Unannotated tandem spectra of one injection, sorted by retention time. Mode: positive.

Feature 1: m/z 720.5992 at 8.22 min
98.982 (1) 113.003 (1) 149.094 (1) 161.029 (1) 171.137 (3) 181.050 (1) 215.127 (1) 227.201 (24) 228.203 (6) 255.233 (25) 256.233 (7) 290.141 (1) 306.136 (1) 308.149 (1) 311.292 (5) 345.180 (2) 717.503 (1) 720.599 (100)

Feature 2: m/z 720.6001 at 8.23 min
95.086 (1) 134.110 (1) 168.101 (1) 171.139 (2) 199.170 (4) 227.201 (23) 228.202 (5) 255.231 (23) 256.240 (5) 283.260 (2) 308.153 (1) 309.274 (3) 310.280 (1) 311.298 (2) 345.180 (1) 387.309 (2) 395.369 (1) 720.599 (100)

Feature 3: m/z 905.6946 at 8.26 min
81.069 (1) 227.200 (100) 228.203 (13) 283.261 (4) 309.279 (91) 310.281 (15) 311.286 (3) 353.307 (2) 441.363 (2) 901.657 (21) 902.662 (16) 903.670 (5)

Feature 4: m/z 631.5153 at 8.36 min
199.170 (4) 227.201 (100) 228.204 (14) 255.232 (98) 256.236 (14) 257.238 (2) 283.263 (5)

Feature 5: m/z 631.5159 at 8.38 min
199.169 (4) 227.201 (100) 228.204 (14) 255.232 (98) 256.236 (16) 257.238 (1) 283.264 (4)

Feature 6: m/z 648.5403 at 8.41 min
109.103 (1) 197.118 (2) 199.132 (3) 199.169 (15) 200.172 (2) 227.200 (92) 228.203 (9) 229.210 (2) 255.233 (100) 256.237 (13) 257.247 (1) 283.262 (18) 284.262 (3) 299.262 (2) 311.299 (1) 359.288 (1) 425.284 (1) 648.542 (10)

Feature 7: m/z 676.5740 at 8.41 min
137.133 (13) 199.135 (13) 199.170 (34) 227.198 (57) 228.203 (11) 235.169 (9) 255.229 (15) 265.176 (10) 283.260 (16) 291.301 (11) 309.281 (40) 310.274 (9) 326.281 (12) 342.238 (10) 395.386 (9) 396.408 (21) 674.564 (14) 676.579 (100)

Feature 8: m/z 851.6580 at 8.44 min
197.119 (1) 199.169 (2) 227.200 (96) 228.204 (15) 255.232 (59) 256.236 (8) 271.229 (1) 281.244 (2) 283.263 (100) 284.268 (19) 285.268 (3) 311.297 (4) 327.293 (2) 415.345 (2) 791.620 (2) 808.000 (8) 847.626 (4) 849.633 (2)

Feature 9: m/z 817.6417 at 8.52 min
89.057 (1) 95.084 (2) 227.200 (100) 228.205 (11) 281.252 (1) 283.258 (2) 309.278 (84) 310.283 (17) 311.297 (3) 312.300 (1) 315.258 (1) 325.271 (1) 353.294 (1) 359.282 (1) 441.357 (1) 813.607 (33) 814.614 (33) 815.613 (10)

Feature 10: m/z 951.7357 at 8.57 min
133.086 (1) 227.200 (100) 228.204 (12) 255.232 (52) 256.236 (9) 257.236 (1) 283.264 (54) 284.267 (10) 285.270 (1) 311.295 (93) 312.299 (20) 313.301 (2) 359.281 (2) 415.343 (1) 443.371 (2)

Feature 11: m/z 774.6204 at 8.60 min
227.200 (100) 228.204 (13) 229.207 (2) 271.228 (1) 309.279 (88) 310.283 (16) 311.285 (1) 770.584 (75) 771.587 (45) 772.588 (8)

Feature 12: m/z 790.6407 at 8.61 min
83.086 (1) 85.101 (1) 227.201 (100) 228.204 (12) 255.234 (2) 283.263 (3) 309.279 (84) 310.282 (19) 311.291 (2) 359.278 (1) 595.410 (1) 787.470 (1) 790.639 (40)

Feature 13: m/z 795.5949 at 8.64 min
117.091 (1) 123.121 (1) 227.201 (6) 228.201 (2) 255.224 (1) 283.260 (1) 284.272 (1) 309.274 (3) 310.279 (3) 311.293 (1) 319.139 (1) 330.089 (1) 791.636 (1) 792.535 (1) 792.645 (2) 793.523 (1) 793.655 (2) 795.597 (100)

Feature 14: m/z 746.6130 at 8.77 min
115.076 (2) 140.978 (2) 158.986 (3) 165.126 (3) 185.134 (2) 186.210 (2) 199.137 (5) 227.201 (100) 228.203 (10) 276.200 (2) 283.254 (3) 309.279 (80) 310.281 (16) 311.297 (8) 469.319 (3) 547.417 (2) 743.552 (3) 746.616 (35)

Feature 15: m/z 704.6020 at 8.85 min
98.981 (4) 183.077 (3) 190.123 (6) 199.165 (5) 227.200 (67) 228.206 (9) 245.116 (4) 255.231 (28) 283.260 (24) 286.144 (5) 304.158 (7) 309.280 (39) 310.284 (7) 322.171 (9) 322.210 (3) 462.293 (6) 702.589 (7) 704.606 (100)

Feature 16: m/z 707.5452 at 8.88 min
190.124 (1) 227.198 (4) 228.202 (1) 245.124 (1) 255.232 (2) 283.266 (2) 286.146 (1) 311.290 (1) 322.159 (1) 323.167 (1) 350.158 (1) 462.280 (1) 508.373 (1) 704.544 (4) 704.604 (12) 705.548 (1) 705.611 (6) 707.543 (100)

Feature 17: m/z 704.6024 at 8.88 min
123.118 (4) 190.123 (11) 227.200 (70) 228.206 (14) 245.122 (6) 255.234 (15) 283.260 (17) 304.156 (6) 309.279 (59) 310.279 (11) 322.167 (16) 350.149 (5) 434.301 (7) 462.277 (5) 507.365 (5) 592.428 (5) 702.583 (5) 704.603 (100)

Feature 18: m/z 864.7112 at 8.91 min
115.077 (1) 135.113 (1) 227.201 (7) 228.207 (1) 255.233 (51) 256.233 (5) 257.238 (2) 283.264 (9) 284.271 (2) 309.221 (1) 309.279 (36) 310.282 (5) 311.293 (11) 312.292 (2) 860.617 (1) 862.591 (1) 862.695 (13) 864.712 (100)

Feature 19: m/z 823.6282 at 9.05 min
81.069 (1) 120.148 (1) 227.199 (5) 228.202 (1) 255.233 (5) 256.232 (1) 283.264 (5) 284.270 (1) 309.282 (5) 311.297 (4) 312.291 (1) 541.370 (1) 595.429 (2) 819.673 (2) 820.687 (54) 820.828 (1) 821.693 (27) 823.628 (100)

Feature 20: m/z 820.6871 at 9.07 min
143.107 (1) 214.150 (1) 227.172 (1) 227.203 (4) 255.231 (43) 256.207 (1) 256.235 (6) 257.232 (2) 283.263 (6) 309.277 (26) 310.282 (6) 311.294 (9) 318.210 (1) 405.344 (1) 541.367 (1) 817.600 (2) 818.671 (13) 820.687 (100)

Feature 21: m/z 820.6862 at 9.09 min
133.101 (2) 175.139 (1) 189.167 (2) 227.200 (14) 228.203 (7) 235.836 (2) 255.231 (82) 256.236 (19) 271.225 (2) 283.264 (8) 309.280 (62) 310.282 (15) 311.294 (9) 387.304 (2) 542.382 (2) 595.418 (3) 818.673 (32) 820.686 (100)

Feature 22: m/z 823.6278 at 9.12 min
153.089 (2) 227.195 (5) 228.209 (2) 255.227 (6) 256.975 (2) 281.217 (2) 283.280 (2) 309.281 (7) 310.276 (2) 311.280 (4) 314.315 (2) 397.423 (2) 649.851 (2) 819.603 (3) 820.699 (8) 821.690 (9) 822.014 (2) 823.629 (100)

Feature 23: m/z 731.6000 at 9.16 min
89.059 (1) 186.117 (1) 227.200 (47) 228.203 (6) 230.219 (1) 255.192 (2) 255.231 (100) 256.236 (12) 257.231 (1) 283.264 (88) 284.269 (23) 285.271 (2) 293.012 (1) 311.295 (54) 312.296 (14) 313.296 (2) 327.291 (1) 333.334 (2)

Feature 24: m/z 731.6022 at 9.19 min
227.200 (73) 228.205 (7) 255.231 (100) 256.237 (16) 283.262 (91) 283.324 (1) 284.268 (20) 285.269 (2) 311.293 (55) 312.299 (11) 314.299 (1)

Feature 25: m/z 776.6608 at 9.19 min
90.061 (4) 117.089 (4) 122.113 (4) 227.200 (6) 255.231 (42) 256.230 (8) 256.262 (4) 283.263 (12) 309.222 (3) 309.280 (13) 311.294 (7) 312.307 (5) 551.332 (4) 693.990 (10) 736.035 (5) 772.543 (4) 774.658 (10) 776.660 (100)

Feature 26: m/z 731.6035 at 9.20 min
85.099 (1) 227.201 (67) 228.203 (7) 229.208 (3) 255.231 (100) 256.235 (16) 257.233 (4) 267.271 (1) 283.263 (88) 284.265 (23) 285.265 (2) 311.295 (62) 312.298 (12) 313.293 (2)

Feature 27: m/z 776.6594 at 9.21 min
114.092 (3) 227.203 (9) 228.221 (3) 255.234 (23) 256.231 (6) 283.262 (15) 309.278 (15) 310.282 (5) 311.298 (6) 327.080 (3) 429.951 (4) 495.263 (3) 544.507 (3) 551.388 (4) 736.051 (3) 774.548 (3) 774.644 (5) 776.661 (100)

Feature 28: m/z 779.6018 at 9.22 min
227.200 (6) 255.230 (3) 256.233 (3) 283.263 (2) 309.289 (3) 310.291 (2) 311.295 (2) 335.949 (1) 352.422 (1) 551.389 (1) 663.452 (2) 693.983 (4) 776.397 (2) 776.661 (39) 777.339 (1) 777.590 (1) 777.667 (21) 779.600 (100)

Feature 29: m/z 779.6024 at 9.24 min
75.973 (1) 227.200 (2) 255.233 (2) 309.278 (3) 310.293 (1) 311.293 (3) 331.178 (1) 439.203 (2) 495.260 (3) 525.718 (2) 541.876 (1) 551.387 (3) 664.450 (2) 693.984 (3) 776.661 (17) 777.587 (2) 777.667 (11) 779.600 (100)

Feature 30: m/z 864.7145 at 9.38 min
255.230 (7) 256.235 (2) 283.263 (100) 284.179 (1) 284.266 (19) 285.265 (2) 311.296 (8) 312.304 (1) 327.295 (1) 415.351 (1) 613.433 (2) 864.714 (25)

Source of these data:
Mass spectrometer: maXis
Run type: blank
Method: RP C18 LC-MS/MS positive, maXis qTOF
Title: AMG 500 antibiotics 09222016
Accession: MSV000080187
